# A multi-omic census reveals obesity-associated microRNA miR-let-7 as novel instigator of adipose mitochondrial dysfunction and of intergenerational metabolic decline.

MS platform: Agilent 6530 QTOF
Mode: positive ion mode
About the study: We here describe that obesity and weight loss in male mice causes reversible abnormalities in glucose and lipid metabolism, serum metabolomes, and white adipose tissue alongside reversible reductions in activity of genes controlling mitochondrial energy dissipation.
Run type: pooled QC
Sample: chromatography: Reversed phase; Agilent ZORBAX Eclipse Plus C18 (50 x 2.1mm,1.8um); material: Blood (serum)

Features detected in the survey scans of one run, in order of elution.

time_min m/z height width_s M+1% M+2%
4.84 640.615 3.4e3 2 105 -
4.84 908.931 1.3e3 2 68 -
4.84 480.716 1.3e3 3 76 -
4.84 473.475 1.2e3 2 - -
4.84 473.230 1.1e3 2 - -
4.84 476.969 9.6e2 3 - -
4.84 849.357 8.9e2 2 - -
4.84 203.109 7.8e2 2 - -
4.84 476.722 7.3e2 2 - -
4.84 899.434 1.1e3 3 - -
4.84 598.962 1.1e3 2 110 -
4.84 676.037 9.8e2 3 - -
4.84 909.924 7.3e2 2 - -
4.85 137.134 1.6e3 3 - -
4.85 966.427 1.3e3 2 - -
4.85 174.112 3.9e3 2 15 -
4.85 461.157 2.7e3 2 - -
4.85 483.138 2.0e3 1 - -
4.85 137.132 1.7e3 2 - -
4.85 439.177 1.4e3 2 - -
4.85 645.297 1.1e3 2 - -
4.85 504.203 7.3e2 2 - -
4.86 61.008 9.3e2 5 - -
4.86 321.093 8.4e2 2 - -
4.86 848.439 8.1e2 1 - -
4.86 994.986 1.9e3 2 - -
4.86 1006.483 8.3e2 3 - -
4.87 208.098 4.1e3 2 - -
4.87 983.194 3.4e3 2 - -
4.87 983.767 3.1e3 3 - -
4.87 245.139 2.2e3 2 - -
4.87 655.669 2.1e3 2 119 -
4.87 819.073 1.6e3 2 82 -
4.87 274.179 1.0e3 2 - -
4.87 983.757 3.3e3 2 - -
4.87 860.674 1.2e3 2 - -
4.87 166.088 1.2e3 2 - -
4.87 965.184 1.1e3 2 - -
4.88 983.332 4.2e3 3 - -
4.88 924.016 8.9e2 3 - -
4.89 354.156 3.3e3 2 21 -
4.89 116.071 3.1e3 2 - -
4.89 1041.496 1.6e3 2 - -
4.89 964.903 9.4e2 2 - -
4.89 714.347 7.3e2 2 - -
4.89 984.860 2.1e3 3 - -
4.89 202.144 2.0e3 1 - -
4.89 184.134 1.8e3 1 - -
4.89 206.085 1.3e3 1 - -
4.89 646.780 1.2e3 2 53 -
4.89 505.183 8.5e2 1 - -
4.89 915.871 8.4e2 2 - -
4.90 304.193 3.0e3 2 - -
4.90 915.589 8.2e2 2 - -
4.90 76.040 1.3e3 2 - -
4.91 981.607 1.6e3 3 - -
4.92 389.076 2.4e3 5 - -
4.92 77.039 7.0e2 5 - -
4.92 124.999 7.6e2 4 - -
4.93 723.213 7.7e2 3 - -
4.93 247.108 1.8e3 2 - -
4.93 745.197 9.9e2 3 - -
4.93 755.149 8.8e2 3 - -
4.95 137.134 1.4e3 3 - -
4.95 81.070 7.0e2 3 - -
4.97 807.424 1.0e3 2 - -
4.97 461.153 1.7e3 2 - -
4.97 1021.370 1.5e3 3 - -
4.97 968.500 9.7e2 2 - -
4.98 807.261 1.1e3 2 - -
4.98 968.692 9.4e2 3 - -
4.98 1021.505 1.0e3 3 - -
4.99 304.176 1.9e3 2 - -
4.99 326.158 1.9e3 2 - -
5.01 449.065 2.2e3 2 - -
5.01 455.084 1.1e3 4 - -
5.01 855.229 9.2e2 3 - -
5.01 217.054 9.7e2 3 - -
5.02 843.204 4.1e3 2 40 -
5.02 827.235 2.8e3 2 39 -
5.02 125.000 2.5e3 2 - -
5.02 77.040 1.6e3 3 - -
5.02 165.089 1.1e3 2 - -
5.02 423.206 1.4e3 2 - -
5.02 337.165 1.4e3 2 - -
5.02 209.118 1.1e3 2 - -
5.02 169.027 1.0e3 2 - -
5.02 851.219 9.7e2 2 - -
5.03 449.070 1.8e3 4 30 -
5.03 845.623 1.0e3 2 - -
5.03 867.369 1.4e3 3 59 -
5.05 505.178 1.9e3 2 36 -
5.06 549.206 1.1e3 4 44 -
5.07 260.165 1.8e3 1 - -
5.08 943.280 8.6e2 2 - -
5.08 171.102 8.5e2 2 - -
5.09 937.275 3.8e3 2 55 -
5.09 493.091 3.1e3 3 24 -
5.09 125.000 2.8e3 2 - -
5.09 931.255 2.4e3 2 46 -
